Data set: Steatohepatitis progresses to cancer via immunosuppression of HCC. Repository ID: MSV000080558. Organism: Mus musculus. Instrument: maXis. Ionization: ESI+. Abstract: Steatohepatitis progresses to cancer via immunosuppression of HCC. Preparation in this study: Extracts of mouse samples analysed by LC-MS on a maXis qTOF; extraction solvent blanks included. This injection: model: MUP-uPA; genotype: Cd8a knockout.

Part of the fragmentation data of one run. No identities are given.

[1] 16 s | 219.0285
{"productMz": [219.031,104.107,177.066,203.043,149.996,159.050,147.109,84.110,178.076,111.074,173.025,87.973,202.066,176.043], "rel_int": [999,407,315,249,196,178,109,86,84,71,71,61,61,53]}

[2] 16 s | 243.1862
{"productMz": [104.107,203.054,174.049,105.114,134.019,199.995,106.952,207.208,154.070,176.011,165.109,104.077,169.999,175.050], "rel_int": [999,141,28,28,25,24,23,22,22,19,19,18,16,16]}

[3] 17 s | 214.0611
{"productMz": [214.062,198.115,116.073,90.056,167.121,153.105,126.054,114.062,195.116,120.053,155.122,95.048,197.090,184.086], "rel_int": [999,418,299,150,139,119,97,82,76,74,74,69,67,63]}

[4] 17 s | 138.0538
{"productMz": [121.041,138.053,95.061,93.044,110.037,122.042,119.038,120.042,97.044,110.023,92.059,120.834,110.067,101.106], "rel_int": [999,936,152,65,31,31,21,18,16,14,14,13,11,11]}

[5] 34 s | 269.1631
{"productMz": [137.047,269.165,110.071,136.067,178.137,251.152,223.159,120.086,156.080,132.103,152.061,182.083,138.046,83.059], "rel_int": [999,767,525,182,133,108,82,76,73,68,67,56,53,45]}

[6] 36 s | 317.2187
{"productMz": [317.218,189.126,143.122,188.070,166.090,171.112,137.047,147.113,150.060,118.087,165.060,229.124,199.105,243.134], "rel_int": [999,719,620,480,446,332,323,289,247,225,225,225,221,213]}

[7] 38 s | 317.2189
{"productMz": [317.218,129.100,86.097,132.105,188.071,189.118,137.046,201.095,173.094,155.122,171.151,311.705,300.159,239.875], "rel_int": [999,341,298,287,240,218,214,211,203,193,185,178,171,149]}

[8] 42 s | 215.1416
{"productMz": [215.143,197.133,84.083,198.112,196.167,158.032,198.078,84.962,169.108,176.107,183.113,180.122,155.106,196.074], "rel_int": [999,232,177,148,145,141,123,112,112,112,105,98,94,94]}

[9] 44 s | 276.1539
{"productMz": [187.108,129.107,159.079,258.143,150.060,173.129,230.137,118.088,104.054,165.044,159.111,260.115,117.966,172.045], "rel_int": [999,927,762,597,561,503,403,374,360,338,324,309,288,288]}

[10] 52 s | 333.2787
{"productMz": [166.088,120.082,331.265,333.279,167.093,217.085,173.131,331.227,315.164,188.105,202.084,129.106,201.122,216.100], "rel_int": [999,846,769,650,198,187,162,158,148,142,130,122,121,117]}

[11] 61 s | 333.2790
{"productMz": [166.087,120.082,331.258,331.238,333.277,129.103,315.174,173.133,167.092,86.092,121.087,148.063,216.101,287.240], "rel_int": [999,694,336,252,223,108,97,87,86,77,77,71,71,70]}

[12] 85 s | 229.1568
{"productMz": [229.159,86.096,212.096,187.115,155.073,169.105,184.124,213.125,133.033,110.074,149.012,204.123,211.020,127.082], "rel_int": [999,655,388,360,229,202,191,186,175,169,169,169,169,164]}
